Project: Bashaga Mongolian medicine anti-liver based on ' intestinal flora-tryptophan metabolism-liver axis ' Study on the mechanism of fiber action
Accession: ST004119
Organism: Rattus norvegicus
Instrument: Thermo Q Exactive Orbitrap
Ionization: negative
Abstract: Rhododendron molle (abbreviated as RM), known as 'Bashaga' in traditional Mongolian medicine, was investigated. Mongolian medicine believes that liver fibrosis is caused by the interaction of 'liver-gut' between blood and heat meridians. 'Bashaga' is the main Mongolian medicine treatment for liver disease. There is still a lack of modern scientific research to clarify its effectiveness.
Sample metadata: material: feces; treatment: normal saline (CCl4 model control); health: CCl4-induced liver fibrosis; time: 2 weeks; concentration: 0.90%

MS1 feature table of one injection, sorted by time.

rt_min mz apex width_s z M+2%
0.85 420.8141 4.4e4 50 - -
0.88 241.8987 4.1e5 50 - -
0.88 171.8911 2.8e4 11 - -
0.88 395.7921 2.5e4 48 - -
0.92 247.8989 1.2e5 6 - -
0.95 292.8963 2.2e5 13 - -
0.95 230.9086 2.2e5 8 - -
0.95 156.9618 2.0e5 10 - -
0.95 184.9026 1.8e5 15 - -
0.95 164.9340 1.5e5 8 - -
0.99 298.8837 4.1e5 8 - -
0.99 304.9083 3.8e5 10 - -
0.99 164.9630 3.6e5 8 - -
0.99 420.8916 3.1e5 8 - -
0.99 270.9435 3.1e5 8 - -
0.99 435.8842 3.0e5 8 - -
0.99 316.8938 2.4e5 8 - -
0.99 314.8614 1.5e5 8 - -
0.99 178.9481 1.4e5 17 - -
0.99 434.8679 1.4e5 8 - -
0.99 305.9100 1.4e5 8 - -
1.02 281.9174 4.0e5 8 - -
1.02 476.9200 3.7e5 8 - -
1.02 148.9486 3.5e5 10 - -
1.02 147.9727 3.0e5 6 - -
1.02 321.8981 2.5e5 8 - -
1.02 405.8636 2.4e5 8 - -
1.02 278.9152 2.1e5 8 - -
1.02 428.8404 2.1e5 13 - -
1.02 150.9458 1.8e5 8 - -
1.02 306.9093 1.7e5 10 - -
1.02 118.9650 1.5e5 6 - -
1.02 165.9389 1.4e5 8 - -
1.02 102.9874 1.3e5 10 - -
1.02 345.8899 1.3e5 10 - -
1.06 116.9196 4.4e5 13 - -
1.06 197.9017 4.1e5 15 - -
1.06 100.9322 3.2e5 10 - -
1.06 622.8513 2.5e5 6 - -
1.09 492.8956 3.7e5 6 - -
1.09 343.8917 3.7e5 6 - -
1.09 446.9025 3.5e5 6 - -
1.09 413.8770 1.7e5 6 - -
1.09 145.9298 1.5e5 10 - -
1.13 366.8677 4.9e5 8 - -
1.13 190.9277 3.7e5 8 - -
1.13 281.9243 2.3e5 17 - -
1.13 265.9504 8.5e4 15 - -
1.13 192.9281 8.2e4 8 - -
1.16 154.0612 4.2e5 11 - -
1.16 173.1035 3.0e5 8 - -
1.16 241.0917 1.4e5 6 - -
1.16 307.1511 1.0e5 13 - -
1.16 184.9153 9.8e4 11 - -
1.20 162.9390 2.0e5 9 - -
1.20 118.9295 1.5e5 8 - -
1.23 145.0608 3.9e5 10 - -
1.23 119.9458 3.6e5 6 - -
1.23 124.0062 3.5e5 10 - -
1.23 284.1251 4.4e4 8 - -
1.23 176.0345 3.7e4 13 - -
1.27 317.1465 4.9e5 10 - -
1.27 125.8720 4.8e5 10 - -
1.27 289.1405 4.2e5 10 - -
1.27 306.9990 4.1e5 13 - -
1.27 270.9107 3.9e5 8 - -
1.27 175.0716 3.6e5 10 - -
1.27 241.0115 3.6e5 13 - -
1.27 132.8990 3.2e5 8 - -
1.27 334.1254 2.9e5 8 - -
1.27 272.9077 2.4e5 8 - -
1.27 259.0222 2.3e5 10 - -
1.27 355.1179 2.2e5 8 - -
1.27 157.0608 2.0e5 8 - -
1.27 203.7984 2.0e5 8 - -
1.27 102.0547 1.9e5 6 - -
1.27 154.0169 1.9e5 10 - -
1.27 302.1357 1.9e5 13 - -
1.27 390.1519 1.7e5 13 - -
1.27 236.0343 1.7e5 8 - -
1.27 159.8591 1.5e5 10 - -
1.27 219.9689 1.4e5 8 - -
1.27 242.0515 1.4e5 10 - -
1.27 287.1361 1.3e5 10 - -
1.27 261.9785 1.1e5 10 - -
1.27 239.9376 1.1e5 8 - -
1.27 253.0564 1.1e5 8 - -
1.27 260.1252 1.1e5 8 - -
1.27 213.0163 1.0e5 8 - -
1.27 161.8414 1.0e5 8 - -
1.27 156.8944 9.0e4 8 - -
1.27 202.0826 8.2e4 10 - -
1.27 222.0980 7.8e4 8 - -
1.30 394.0207 4.6e5 6 - -
1.30 225.0611 4.5e5 15 - -
1.30 185.9858 4.4e5 6 - -
1.30 209.0660 4.3e5 10 - -
1.30 235.9415 4.3e5 10 - -
1.30 259.0127 3.6e5 8 - -
1.30 122.8929 3.5e5 10 - -
1.30 270.9588 3.1e5 10 - -
1.30 256.0496 3.0e5 8 - -
1.30 127.8691 3.0e5 10 - -
1.30 196.0279 2.8e5 10 - -
1.30 185.0119 2.7e5 8 - -
1.30 381.1085 2.2e5 13 - -
1.30 229.0462 2.2e5 6 - -
1.30 137.8907 2.1e5 10 - -
1.30 446.1779 2.1e5 8 - -
1.30 321.1304 2.1e5 13 - -
1.30 197.8168 2.0e5 8 - -
1.30 162.0762 2.0e5 10 - -
1.30 245.9706 2.0e5 10 - -
1.30 180.0587 1.8e5 17 - -
1.30 241.7930 1.8e5 8 - -
1.30 240.0180 1.8e5 12 - -
1.30 313.9500 1.8e5 10 - -
1.30 181.0709 1.8e5 10 - -
1.30 204.0872 1.6e5 13 - -
1.30 333.0596 1.6e5 10 - -
1.30 261.0728 1.5e5 8 - -
1.30 280.1038 1.4e5 12 - -
1.30 243.0618 1.3e5 17 - -
1.30 232.0935 1.1e5 8 - -
1.30 122.9745 1.0e5 8 - -
1.30 116.0341 1.0e5 12 - -
1.30 111.0187 7.5e4 10 - -
1.30 278.0882 6.9e4 17 - -
1.30 229.9979 4.3e4 8 - -
1.34 315.0140 3.9e5 8 - -
1.34 248.9706 3.9e5 8 - -
1.34 168.9803 3.9e5 10 - -
1.34 237.0612 3.8e5 15 - -
1.34 180.0327 3.6e5 8 - -
1.34 222.9913 3.0e5 17 - -
1.34 150.9696 3.0e5 12 - -
1.34 182.0121 3.0e5 10 - -
1.34 187.0185 2.8e5 10 - -
1.34 178.0712 2.4e5 10 - -
1.34 199.0274 2.4e5 6 - -
1.34 141.8670 2.2e5 49 - -
1.34 152.9948 2.2e5 8 - -
1.34 210.0071 2.1e5 8 - -
1.34 210.9913 1.9e5 13 - -
1.34 364.0104 1.9e5 6 - -
1.34 231.0176 1.9e5 8 - -
1.34 221.0773 1.7e5 8 - -
1.34 333.9314 1.7e5 8 - -
1.34 269.9414 1.7e5 10 - -
1.34 285.0287 1.6e5 10 - -
1.34 321.9627 1.6e5 8 - -
1.34 273.1455 1.3e5 8 - -
1.34 124.8900 1.3e5 10 - -
1.34 276.0295 1.2e5 8 - -
1.34 426.1258 1.1e5 8 - -
1.34 315.9800 1.1e5 10 - -
1.34 400.1468 1.1e5 12 - -
1.34 250.0931 1.0e5 21 - -
1.34 240.0546 9.8e4 8 - -
1.34 164.9263 8.6e4 13 - -
1.34 229.0020 8.6e4 10 - -
1.34 210.0436 8.3e4 15 - -
1.34 317.9004 8.2e4 10 - -
1.34 180.8989 8.0e4 10 - -
1.34 238.9864 7.4e4 12 - -
1.34 178.8832 6.4e4 10 - -
1.34 176.0920 6.4e4 8 - -
1.34 291.1198 6.2e4 8 - -
1.34 189.0873 6.1e4 17 - -
1.34 136.9087 5.1e4 10 - -
1.37 309.8870 4.8e5 6 - -
1.37 153.8675 4.5e5 12 - -
1.37 237.9334 4.2e5 8 - -
1.37 138.9696 3.1e5 10 - -
1.37 457.1201 2.5e5 13 - -
1.37 201.9200 2.2e5 12 - -
1.37 286.9537 1.5e5 10 - -
1.37 277.9730 1.5e5 10 - -
1.37 447.0820 1.3e5 8 - -
1.37 143.8641 1.3e5 49 - -
1.37 355.0886 1.2e5 17 - -
1.37 206.9962 9.1e4 15 - -
1.37 212.0229 8.9e4 15 - -
1.37 260.0888 7.2e4 13 - -
1.37 357.0500 6.2e4 10 - -
1.41 179.0011 4.8e5 8 - -
1.41 465.9740 4.4e5 10 - -
1.41 380.9242 4.2e5 13 - -
1.41 736.1362 4.2e5 6 - -
1.41 173.0559 3.7e5 15 - -
1.41 382.9212 3.6e5 13 - -
1.41 132.8667 3.6e5 8 - -
1.41 160.0605 3.0e5 10 - -
1.41 247.9623 2.9e5 10 - -
1.41 517.1410 2.7e5 8 - -
1.41 344.9473 2.6e5 15 - -
1.41 237.0183 2.4e5 13 - -
1.41 159.0765 2.3e5 11 - -
1.41 180.9804 2.2e5 10 - -
1.41 140.9852 1.9e5 8 - -
